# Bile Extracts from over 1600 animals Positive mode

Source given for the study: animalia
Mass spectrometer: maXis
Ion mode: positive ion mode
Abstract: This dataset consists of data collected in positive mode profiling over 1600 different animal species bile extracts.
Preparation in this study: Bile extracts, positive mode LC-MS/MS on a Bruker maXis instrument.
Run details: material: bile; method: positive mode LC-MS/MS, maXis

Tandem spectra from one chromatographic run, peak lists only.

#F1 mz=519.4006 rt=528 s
strong (>30%): 519.4027
medium (5-30%): 233.1156 235.1334 261.1469 270.3089 357.2652 479.3397 517.3082 517.3836 517.4261

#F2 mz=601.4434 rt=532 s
strong (>30%): 317.1707
medium (5-30%): 315.1560 318.1754 601.4414
weak (<5%): 319.1837 599.4297

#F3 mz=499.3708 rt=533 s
strong (>30%): 215.1044 499.3744
medium (5-30%): 216.1116 429.3375
weak (<5%): 119.0874 193.1261 194.1231 243.1391 256.1300 496.3813

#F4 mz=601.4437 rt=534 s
strong (>30%): 317.1706
medium (5-30%): 318.1748 601.4435
weak (<5%): 315.1556 319.1828 599.4250

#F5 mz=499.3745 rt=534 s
strong (>30%): 215.1033 499.3729
medium (5-30%): 133.1057 216.1095 217.1183 233.1101 497.3903
weak (<5%): 105.0728 307.2581 497.3557

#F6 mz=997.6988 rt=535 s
strong (>30%): 997.6998
medium (5-30%): 685.4637 686.4753
weak (<5%): 335.2157 499.3710 553.3800 649.5148 686.4037 687.4711 832.5929

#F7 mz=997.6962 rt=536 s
strong (>30%): 997.6948
medium (5-30%): 335.2176 685.4700
weak (<5%): 519.4043 553.3807 603.4477 686.4557 687.4829 773.4944 995.6852

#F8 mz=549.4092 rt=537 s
strong (>30%): 549.4118
medium (5-30%): 233.1167 234.1195 235.1250 261.1484 263.1659 291.1970 313.1780 546.4205 547.4274

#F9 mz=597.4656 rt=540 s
strong (>30%): 317.1692 597.4689
medium (5-30%): 315.1562 595.4459
weak (<5%): 153.0934 316.1486 343.1818 343.2285 344.2310 411.3542

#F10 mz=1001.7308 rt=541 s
strong (>30%): 998.7024 1001.7267
medium (5-30%): 703.4736 832.5811 997.6959 999.7034
weak (<5%): 533.4131 685.4605 689.4940 704.4695

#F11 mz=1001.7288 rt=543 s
strong (>30%): 997.6938 998.6951 999.7133 1001.7379
medium (5-30%): 201.0930 257.1502 671.4942 685.4550 832.5602 832.6050

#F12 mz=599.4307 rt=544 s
strong (>30%): 317.1705 411.3594 443.3466
medium (5-30%): 315.1556 318.1758 319.1823 412.3640 444.3521 485.3578 597.4652

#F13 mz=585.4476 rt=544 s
strong (>30%): 301.1756
medium (5-30%): 299.1572 302.1770 303.1528 303.1838 305.1714 331.1960 333.2057 583.4216 585.4468

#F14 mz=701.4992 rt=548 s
strong (>30%): 417.2224 699.5106 701.5015
medium (5-30%): 415.2151 418.2278 443.3543 633.4958 634.5160 698.4889 698.5224

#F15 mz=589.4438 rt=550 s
strong (>30%): 333.2022 589.4427
medium (5-30%): 275.1258 305.1740 331.1981 334.2085 586.4455 587.4525
weak (<5%): 303.1511 305.1398

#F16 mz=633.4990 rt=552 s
strong (>30%): 631.4880
medium (5-30%): 319.2271 347.1774 347.2062 349.2330 375.2472 630.4689
weak (<5%): 317.1717 318.1774 349.1966

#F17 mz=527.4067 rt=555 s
strong (>30%): 215.1039 243.1346 457.3588 527.4042
medium (5-30%): 215.0515 216.1078 244.1316 458.3589 459.3638 525.4512

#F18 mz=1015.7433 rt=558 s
strong (>30%): 1015.7444
medium (5-30%): 703.5085 983.7136 1013.6848
weak (<5%): 335.2171 685.4787 984.6797 1011.6553 1012.6716 1013.7365

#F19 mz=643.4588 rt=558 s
strong (>30%): 359.2213 361.2365 641.4764 643.4617
medium (5-30%): 331.1872 333.1644 357.2035 360.2208 362.2359 533.2867

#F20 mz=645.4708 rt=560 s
strong (>30%): 359.2162 361.2335 643.4576
medium (5-30%): 331.1836 351.2425 360.2216 362.2413 363.2042 642.4800 642.5269

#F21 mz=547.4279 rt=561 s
strong (>30%): 249.1457
medium (5-30%): 193.0083 211.0259 250.1465 305.1330 544.4948 545.3148 545.3957 545.4509 547.4293

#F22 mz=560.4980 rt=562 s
strong (>30%): 560.4960
medium (5-30%): 247.1299 249.1394 275.1941 277.1526 277.1722 557.4399 557.4968
weak (<5%): 275.1626 558.4610

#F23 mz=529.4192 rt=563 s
strong (>30%): 529.4203
medium (5-30%): 158.9622 201.0923 217.1212 243.1325 527.4083
weak (<5%): 200.9528 215.1007 249.1469 457.3556

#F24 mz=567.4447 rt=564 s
strong (>30%): 283.1655 311.2185
medium (5-30%): 105.0762 253.1725 264.2673 281.1459 284.1635 312.2237 565.4333
weak (<5%): 313.2264

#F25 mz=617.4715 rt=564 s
strong (>30%): 333.2016
medium (5-30%): 334.2042 361.2338 615.4634 617.4752
weak (<5%): 305.1687 331.1870 335.2145 362.2364 614.4628

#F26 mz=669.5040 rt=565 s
strong (>30%): 385.2328 669.4955
medium (5-30%): 345.2068 383.2124 385.1694 386.2427 387.2152 417.2555 667.4830 667.5279

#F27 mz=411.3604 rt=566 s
strong (>30%): 411.3570
medium (5-30%): 97.1075 107.0461 137.1359 149.1339 157.1063 163.1119 187.1455 189.0102 301.1440

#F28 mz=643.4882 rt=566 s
strong (>30%): 317.1703 333.2030 359.2196 641.4694 643.4902
medium (5-30%): 318.1739 333.1528 360.2091 361.2420 641.5414

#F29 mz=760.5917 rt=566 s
strong (>30%): 184.0735
medium (5-30%): 185.0774 299.0646 355.0667 501.3106 757.5237 757.5662 758.5151 758.5844
weak (<5%): 447.2480

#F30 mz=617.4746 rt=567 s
strong (>30%): 333.2027
medium (5-30%): 305.1687 334.2058 361.2338 617.4777
weak (<5%): 301.1772 302.1813 331.1864 335.2131 615.4701
